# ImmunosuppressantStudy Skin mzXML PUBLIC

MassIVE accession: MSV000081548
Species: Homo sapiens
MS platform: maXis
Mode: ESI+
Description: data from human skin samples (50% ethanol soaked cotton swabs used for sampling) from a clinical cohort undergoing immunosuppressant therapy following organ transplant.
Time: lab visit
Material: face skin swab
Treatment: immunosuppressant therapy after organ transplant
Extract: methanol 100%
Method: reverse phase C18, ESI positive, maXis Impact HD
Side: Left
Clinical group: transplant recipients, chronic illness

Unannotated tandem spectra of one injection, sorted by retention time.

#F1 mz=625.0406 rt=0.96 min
393.970:5 475.994:5 477.987:8 540.007:15 541.006:5 558.017:6 622.028:100 623.030:33

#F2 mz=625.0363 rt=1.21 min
393.970:5 475.992:5 477.988:7 540.005:18 541.009:4 558.014:8 622.028:100 623.031:37

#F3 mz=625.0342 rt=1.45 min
393.969:6 455.988:5 475.995:5 477.989:6 540.005:15 541.012:4 558.019:7 622.028:100 623.031:38

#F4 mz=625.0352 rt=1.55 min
455.986:4 477.989:6 540.005:14 541.008:6 558.017:5 622.028:100 623.031:35

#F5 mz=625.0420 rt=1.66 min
393.971:5 413.977:4 415.971:4 475.996:4 477.990:6 540.006:14 558.016:6 622.029:100 623.032:35

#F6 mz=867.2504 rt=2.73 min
156.012:67 249.114:36 285.022:100 286.026:9 287.019:35 391.075:6 603.198:10 605.215:20 606.219:7 639.191:6

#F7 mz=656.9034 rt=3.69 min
133.066:7 133.086:9 175.076:6 177.113:8 181.049:100 182.051:14 184.069:6 199.060:19 235.099:7 343.110:6

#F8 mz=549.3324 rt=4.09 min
89.058:100 133.086:70 146.095:19 177.112:33 184.072:18 283.170:25 435.231:20 525.289:25 547.283:26 547.334:24

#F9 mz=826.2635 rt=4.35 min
89.059:46 117.091:25 133.085:100 144.078:26 177.112:61 188.105:35 221.141:27 283.175:28 327.203:24 455.227:32

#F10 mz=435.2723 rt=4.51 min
147.084:5 152.043:5 171.059:5 245.136:6 249.143:6 291.157:6 293.141:6 417.257:8 433.252:16 435.272:100

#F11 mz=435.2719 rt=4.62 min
109.100:14 125.096:8 171.103:9 227.127:33 229.143:10 245.138:9 335.181:8 418.276:8 433.255:8 435.271:100

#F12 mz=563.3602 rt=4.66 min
156.137:27 177.052:42 221.139:26 251.122:26 445.253:62 447.272:36 503.300:29 505.317:50 556.643:26 561.334:100

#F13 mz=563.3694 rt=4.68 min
147.117:5 163.029:5 177.051:9 177.111:6 295.149:7 389.236:5 447.268:5 505.321:6 561.335:13 563.373:100

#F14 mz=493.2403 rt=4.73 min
119.086:7 145.099:6 237.153:6 245.144:7 249.111:9 275.134:6 305.138:10 491.289:7 491.345:7 493.241:100

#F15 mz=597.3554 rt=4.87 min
107.089:8 191.066:10 193.086:10 353.196:12 379.204:8 380.212:8 409.254:12 453.248:11 595.345:14 597.360:100

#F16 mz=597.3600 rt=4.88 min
176.099:11 189.113:10 193.119:14 235.170:12 246.227:11 293.169:10 439.242:9 579.349:12 595.334:25 597.359:100

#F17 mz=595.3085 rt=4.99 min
209.077:31 245.141:12 351.202:15 407.204:15 408.205:15 409.219:25 417.228:13 435.199:17 593.337:16 595.307:100

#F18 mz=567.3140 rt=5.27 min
87.040:20 133.086:35 145.100:17 171.137:100 172.141:17 177.113:31 193.122:19 333.204:18 565.355:35 567.316:90

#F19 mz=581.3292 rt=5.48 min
109.099:12 125.095:11 171.107:11 211.094:11 227.132:20 319.235:13 393.227:17 409.219:19 579.357:16 581.329:100

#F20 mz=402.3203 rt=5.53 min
99.068:10 123.045:7 136.922:9 153.086:7 171.138:100 172.142:15 235.090:8 258.206:10 284.101:7 369.704:7

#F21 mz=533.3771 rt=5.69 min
95.088:9 163.114:11 215.147:10 245.130:11 247.096:8 251.122:13 469.246:9 531.278:10 531.371:15 533.379:100

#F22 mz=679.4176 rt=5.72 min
109.066:6 165.126:5 184.074:8 227.131:5 245.140:4 333.202:5 493.267:5 677.355:8 677.401:8 679.416:100

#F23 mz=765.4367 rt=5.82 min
189.114:12 211.096:24 275.203:11 291.194:12 409.215:11 423.194:12 577.332:22 763.340:12 763.431:23 765.439:100

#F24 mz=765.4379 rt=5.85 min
167.109:11 184.075:14 212.103:9 227.128:27 353.227:14 378.280:9 437.209:27 577.331:34 763.428:21 765.438:100

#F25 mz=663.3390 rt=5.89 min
97.103:5 121.098:7 145.101:5 213.122:7 227.128:9 339.151:7 543.384:10 661.349:6 661.393:12 663.334:100

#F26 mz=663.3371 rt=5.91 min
80.052:6 175.111:8 184.072:8 227.126:9 227.200:7 339.155:6 352.212:6 377.247:6 661.370:6 663.336:100

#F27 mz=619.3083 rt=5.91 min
331.953:11 351.960:19 393.972:19 413.978:14 455.987:27 475.994:30 477.990:42 540.006:100 558.018:33 619.309:40

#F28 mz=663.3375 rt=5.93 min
121.065:10 125.096:8 133.087:11 184.073:13 191.145:7 227.127:16 253.143:9 349.189:12 661.381:12 663.336:100

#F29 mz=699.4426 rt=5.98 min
125.098:12 177.110:13 199.109:15 227.127:12 275.196:15 289.141:11 605.420:43 696.432:12 697.401:21 699.443:100

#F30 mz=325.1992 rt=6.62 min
107.083:26 133.099:31 149.098:34 184.203:30 186.061:27 186.221:100 187.235:28 202.173:28 223.053:27 325.202:83

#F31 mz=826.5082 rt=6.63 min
89.059:5 133.086:16 177.113:18 283.176:5 283.263:100 284.267:20 824.442:5

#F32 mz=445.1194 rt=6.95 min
95.087:5 111.080:5 167.057:7 309.281:35 310.281:9 319.220:5 325.314:7 335.212:8 410.235:5 443.334:100

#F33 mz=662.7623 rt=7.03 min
124.081:13 133.087:40 159.112:15 161.134:17 184.075:27 239.147:13 283.262:100 284.263:33 311.290:23 333.183:20

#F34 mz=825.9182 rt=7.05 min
133.087:17 155.098:9 177.111:26 184.073:10 221.140:8 283.178:7 311.295:100 312.296:30 439.355:10 823.562:12

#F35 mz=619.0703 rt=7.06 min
283.264:100 284.265:18 351.962:20 393.969:21 413.979:18 415.973:18 475.995:22 477.991:22 540.005:93 558.014:22

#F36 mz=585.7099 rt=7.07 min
89.057:26 133.086:18 177.110:14 274.183:12 283.263:100 284.267:32 311.292:21 312.303:13 333.185:16 377.211:13

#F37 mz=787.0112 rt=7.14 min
95.085:12 133.088:11 177.113:13 227.131:10 283.263:100 284.266:27 311.296:9 331.179:8 455.249:10 691.494:11

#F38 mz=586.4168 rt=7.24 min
109.064:15 109.101:14 153.125:14 177.115:14 275.163:12 283.264:100 284.266:19 317.170:22 373.270:12 377.266:13

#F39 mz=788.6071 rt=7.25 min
115.112:27 117.093:31 173.155:100 174.157:15 184.077:31 231.197:17 311.297:42 691.498:35 692.505:23 788.599:38

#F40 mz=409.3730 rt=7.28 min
121.099:51 133.088:68 143.086:49 143.954:53 211.144:57 239.119:55 250.044:50 263.128:50 327.078:100 369.124:55

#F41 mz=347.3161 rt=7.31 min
98.984:7 109.102:19 127.111:30 127.159:7 128.115:11 145.121:14 185.157:6 201.148:100 202.151:29 203.154:7

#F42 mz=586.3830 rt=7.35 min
89.058:54 133.085:100 177.113:61 221.138:24 283.173:25 289.163:23 333.189:52 375.197:19 377.215:53 463.246:18

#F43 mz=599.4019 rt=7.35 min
89.059:38 117.091:19 133.086:100 144.079:29 177.113:67 221.138:25 283.176:24 333.189:27 377.214:46 421.240:29

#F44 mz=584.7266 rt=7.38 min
89.060:44 133.086:100 144.077:15 166.093:15 177.113:60 283.173:15 309.281:15 333.192:41 377.212:63 393.199:15

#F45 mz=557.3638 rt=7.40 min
89.060:36 133.086:100 177.112:58 221.140:22 289.162:24 333.188:40 377.215:26 393.214:22 421.239:27 525.286:22

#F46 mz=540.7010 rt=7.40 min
89.059:45 133.086:100 177.113:61 221.139:22 283.176:32 289.163:29 333.187:41 377.214:48 421.241:24 525.292:20

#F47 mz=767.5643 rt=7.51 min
149.098:8 171.138:14 201.152:8 232.129:7 283.258:6 395.277:100 396.278:19 413.297:7 672.429:7 765.434:8

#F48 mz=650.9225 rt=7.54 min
89.059:7 133.086:9 177.111:10 184.074:5 289.162:3 333.188:6 377.214:6 378.219:3 421.238:4 650.922:100

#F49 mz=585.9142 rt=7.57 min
584.381:100

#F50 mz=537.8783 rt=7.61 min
89.059:46 133.086:100 177.112:77 221.139:20 289.163:14 333.189:34 377.214:39 419.225:15 421.242:21 525.287:22

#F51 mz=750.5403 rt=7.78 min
123.085:5 124.081:5 191.107:4 209.115:6 423.341:10 546.340:5 730.125:5 747.498:5 748.483:5 750.541:100

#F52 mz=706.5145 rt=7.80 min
177.114:9 283.258:7 351.249:21 381.298:39 685.424:9 685.762:7 703.445:7 703.479:13 704.451:7 706.516:100

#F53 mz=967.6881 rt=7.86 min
117.091:1 131.070:1 133.087:1 173.152:3 174.157:2 177.109:2 233.173:1 963.735:2 965.650:1 967.689:100

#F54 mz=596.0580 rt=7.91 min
89.060:47 133.086:100 144.078:37 177.112:65 188.104:23 221.138:29 283.176:28 333.189:33 377.215:59 421.241:37

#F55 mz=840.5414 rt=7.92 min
89.059:1 133.086:3 144.077:1 166.090:2 177.112:3 188.103:2 210.117:1 838.060:2 838.565:2 840.541:100

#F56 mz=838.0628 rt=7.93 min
89.059:44 133.086:100 144.077:27 166.090:44 177.113:72 188.103:23 210.117:24 221.138:24 377.215:26 838.061:39

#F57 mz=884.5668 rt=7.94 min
377.215:13 423.306:30 483.344:69 484.347:22 485.355:14 797.513:13 818.522:13 819.021:17 881.604:13 884.567:100

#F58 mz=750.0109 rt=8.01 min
89.059:33 133.086:100 144.077:24 166.090:24 177.112:69 188.104:23 221.139:25 333.189:17 377.215:24 421.241:16

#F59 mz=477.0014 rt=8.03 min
89.059:100 133.085:67 177.110:42 229.199:23 333.185:42 377.216:77 378.219:27 421.242:36 463.256:36 472.327:23

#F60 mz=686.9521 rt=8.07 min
89.060:3 133.086:7 144.077:3 166.090:3 177.112:5 188.103:2 333.188:3 377.214:4 421.241:4 686.951:100

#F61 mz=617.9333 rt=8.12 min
89.060:34 133.086:100 144.077:22 166.090:22 177.112:64 221.139:24 333.189:24 377.214:29 421.240:25 613.340:20

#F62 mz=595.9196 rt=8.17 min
89.059:79 133.085:100 177.112:83 199.100:21 287.147:20 333.190:29 377.214:53 378.217:23 421.242:31 485.343:31

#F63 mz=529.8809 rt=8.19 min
89.059:53 133.086:100 177.112:72 221.139:16 283.175:19 333.188:31 377.215:41 421.240:27 481.262:23 525.287:51

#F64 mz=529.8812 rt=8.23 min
89.059:78 117.090:47 133.086:100 171.138:78 177.112:95 221.141:55 421.244:50 471.327:51 515.354:49 525.286:86

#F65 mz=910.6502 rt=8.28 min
89.058:1 133.084:1 413.262:2 519.376:1 906.699:1 910.649:100

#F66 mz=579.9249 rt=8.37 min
115.112:75 117.090:51 173.154:100 231.195:40 233.174:25 281.172:28 371.242:40 429.283:43 563.376:25 577.411:23

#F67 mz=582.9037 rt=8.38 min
173.153:3 369.264:1 371.244:1 372.238:1 387.274:2 429.283:2 430.288:1 485.342:1 505.333:1 582.904:100

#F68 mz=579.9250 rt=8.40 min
115.111:60 117.092:71 173.155:100 311.224:41 371.239:40 387.268:31 429.285:36 445.313:47 447.287:42 577.405:54

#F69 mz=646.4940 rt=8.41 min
89.061:2 121.103:3 283.266:2 317.176:3 347.221:2 364.212:2 437.321:2 643.472:6 644.479:4 646.494:100

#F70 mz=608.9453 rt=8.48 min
115.111:57 117.091:34 171.138:71 173.153:100 231.195:44 233.177:29 311.221:25 371.239:26 387.271:23 429.283:23

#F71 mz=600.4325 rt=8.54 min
115.111:43 117.090:35 173.155:100 175.133:21 311.220:30 345.204:26 369.260:27 371.241:28 429.284:26 445.319:21

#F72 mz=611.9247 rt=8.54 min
115.111:1 117.091:2 173.154:4 231.194:1 311.221:2 371.238:2 427.300:1 429.282:2 610.394:1 611.925:100

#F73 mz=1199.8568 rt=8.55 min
115.111:4 173.153:8 174.156:2 175.135:2 231.201:2 232.199:2 1195.904:6 1196.909:4 1197.824:1 1199.857:100

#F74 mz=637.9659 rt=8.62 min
115.111:46 117.091:21 173.153:100 175.133:24 231.194:35 233.174:29 369.259:20 371.243:17 447.288:15 635.445:16

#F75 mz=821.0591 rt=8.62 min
133.086:7 171.139:100 172.141:13 289.168:6 304.223:6 333.186:6 423.346:11 817.552:6 818.573:6 821.058:11

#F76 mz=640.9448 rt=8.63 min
115.112:2 173.154:4 231.196:2 311.220:2 369.260:1 371.241:2 387.271:2 429.282:2 487.326:2 640.945:100

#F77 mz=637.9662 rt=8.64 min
115.112:35 117.091:53 173.154:100 174.157:18 175.132:18 231.195:20 369.261:20 371.239:17 427.304:15 429.283:27

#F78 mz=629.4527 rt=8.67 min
115.111:31 117.091:50 173.154:100 231.196:26 233.175:19 311.222:19 371.240:22 427.305:22 429.282:30 445.318:18

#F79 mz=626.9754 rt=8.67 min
115.075:12 115.112:38 117.091:38 173.154:100 175.132:13 233.176:16 369.262:17 371.241:15 429.283:13 503.351:12

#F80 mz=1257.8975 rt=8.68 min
115.112:5 173.153:13 174.157:3 175.132:2 231.198:3 1252.938:3 1253.948:6 1254.948:4 1255.946:2 1257.897:100

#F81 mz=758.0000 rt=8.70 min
89.059:7 171.138:96 172.141:12 289.155:7 333.189:8 377.216:7 421.247:6 501.279:7 755.021:7 758.000:100

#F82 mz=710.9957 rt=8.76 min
109.103:4 127.112:4 133.086:5 171.138:100 172.141:25 199.169:6 242.285:11 289.159:5 377.213:5

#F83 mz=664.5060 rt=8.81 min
115.112:50 117.091:49 171.139:97 173.154:100 174.157:19 231.195:36 233.174:25 369.260:17 371.240:17 429.284:15

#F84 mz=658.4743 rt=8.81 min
115.111:57 117.091:36 173.154:100 174.157:19 231.196:37 233.174:27 311.219:24 369.263:29 371.241:46 429.284:35

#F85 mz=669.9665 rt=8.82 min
115.111:2 117.092:1 173.154:3 231.196:1 369.263:1 371.242:1 429.283:1 669.967:100

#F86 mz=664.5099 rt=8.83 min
115.112:32 117.092:30 173.154:100 175.134:19 231.196:29 233.175:25 311.220:13 369.259:17 371.241:17 429.283:17

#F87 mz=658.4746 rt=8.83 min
115.111:54 117.091:60 173.154:100 175.135:16 231.195:23 233.177:16 369.262:24 371.242:33 429.281:27 487.324:20

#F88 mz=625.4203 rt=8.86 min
171.138:100 172.143:16 289.164:4 333.186:5 377.212:5 540.010:8 622.027:30 623.033:15 623.469:4 625.420:92

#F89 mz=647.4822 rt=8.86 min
171.138:18 195.100:15 200.170:12 361.197:19 361.238:22 389.226:22 391.246:18 392.253:14 645.407:16 645.467:100

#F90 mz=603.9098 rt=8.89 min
171.139:100 172.142:13 199.170:6 305.175:5 319.188:10 333.197:5 347.217:4 377.212:4 601.443:6 603.910:80

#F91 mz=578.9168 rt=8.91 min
171.138:100 172.141:11 333.186:4 377.220:5

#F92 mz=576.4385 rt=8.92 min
127.112:5 133.085:6 171.138:100 172.142:11 177.112:8 199.171:4 319.190:9

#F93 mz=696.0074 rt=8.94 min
115.112:32 117.091:24 173.154:100 175.134:12 231.196:36 233.174:18 309.278:12 369.261:16 371.241:17 487.323:12

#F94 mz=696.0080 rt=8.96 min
115.112:34 117.091:21 173.154:100 175.133:12 185.134:12 214.155:12 231.196:24 233.175:15 371.240:19 429.281:14

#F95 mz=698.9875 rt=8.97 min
115.112:2 117.091:1 173.154:3 231.196:2 311.220:1 369.259:1 371.241:1 429.283:1 445.313:1 698.988:100

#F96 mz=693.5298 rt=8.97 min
115.111:37 117.091:32 173.154:100 174.157:11 175.133:11 231.195:29 233.175:17 311.218:12 371.241:13 429.283:13

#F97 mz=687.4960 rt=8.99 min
115.111:32 117.091:48 173.154:100 175.134:25 231.195:21 311.220:24 371.241:28 401.228:21 429.276:24 685.506:26

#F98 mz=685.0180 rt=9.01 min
115.112:34 117.092:37 173.153:100 175.133:19 233.176:17 371.239:18 401.231:47 402.233:20 429.274:16 683.485:18

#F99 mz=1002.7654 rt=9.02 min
133.086:8 171.138:100 172.143:14 177.113:10 215.162:4 303.217:6 859.568:4 1002.761:19

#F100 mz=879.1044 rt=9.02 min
89.062:5 133.088:6 171.139:100 172.143:10 309.280:14 310.285:5 333.188:5 377.217:4 876.625:6 879.108:8

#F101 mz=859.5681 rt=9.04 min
133.086:6 171.138:100 172.141:15 289.166:4 303.215:5 333.188:8 377.215:6 857.087:11 857.594:11 859.567:95

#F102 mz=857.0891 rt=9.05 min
133.087:8 171.138:100 172.142:13 177.112:6 857.088:6

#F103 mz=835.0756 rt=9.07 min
133.085:7 171.138:100 172.141:11 177.112:5 309.279:5 377.216:4 835.075:6

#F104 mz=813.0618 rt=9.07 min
133.086:6 171.138:100 172.141:10

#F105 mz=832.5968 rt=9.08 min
89.060:8 117.093:6 133.086:16 171.138:100 172.141:12 177.113:6 309.277:7 333.191:7 829.584:6 832.600:7

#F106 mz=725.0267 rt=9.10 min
115.112:29 117.091:31 173.154:76 174.158:13 199.170:100 200.172:13 231.196:35 369.259:13 371.242:15 429.282:13

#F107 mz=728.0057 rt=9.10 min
115.111:3 117.091:2 173.154:5 199.169:6 214.156:2 231.195:3 371.239:2 429.281:2 725.585:2 728.007:100

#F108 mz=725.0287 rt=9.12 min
115.112:38 117.091:24 173.154:100 185.134:15 199.170:21 214.155:12 231.195:29 233.174:21 371.242:16 429.281:15

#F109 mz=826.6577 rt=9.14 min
171.138:100 172.142:13 215.166:4 329.158:6 826.659:13

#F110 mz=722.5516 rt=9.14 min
115.112:43 117.091:32 171.138:62 173.154:100 175.133:12 231.195:31 233.176:16 289.237:9 371.241:14 429.281:14

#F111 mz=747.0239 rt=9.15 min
171.138:100 172.142:12 333.188:5

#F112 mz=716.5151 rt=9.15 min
115.113:37 117.091:37 171.136:18 173.154:100 175.134:19 231.196:24 369.260:21 371.240:20 427.300:18 429.282:22

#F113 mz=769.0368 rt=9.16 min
89.060:4 133.085:5 171.138:100 172.142:9 333.187:4

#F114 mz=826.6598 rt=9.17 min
171.138:100 172.143:14 177.115:6 227.201:6 228.204:7 255.231:6 727.502:9 749.504:7 824.561:6 826.663:13

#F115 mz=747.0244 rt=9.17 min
171.139:100 172.142:11 177.113:5 303.218:4 309.278:7

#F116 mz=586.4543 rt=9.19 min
205.068:9 210.121:9 247.163:10 301.178:100 302.183:20 303.157:10 305.172:40 329.216:12 583.454:10 586.452:16

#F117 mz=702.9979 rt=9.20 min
133.086:5 171.139:100 172.142:12

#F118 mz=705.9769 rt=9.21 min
171.138:88 172.142:14 705.976:100
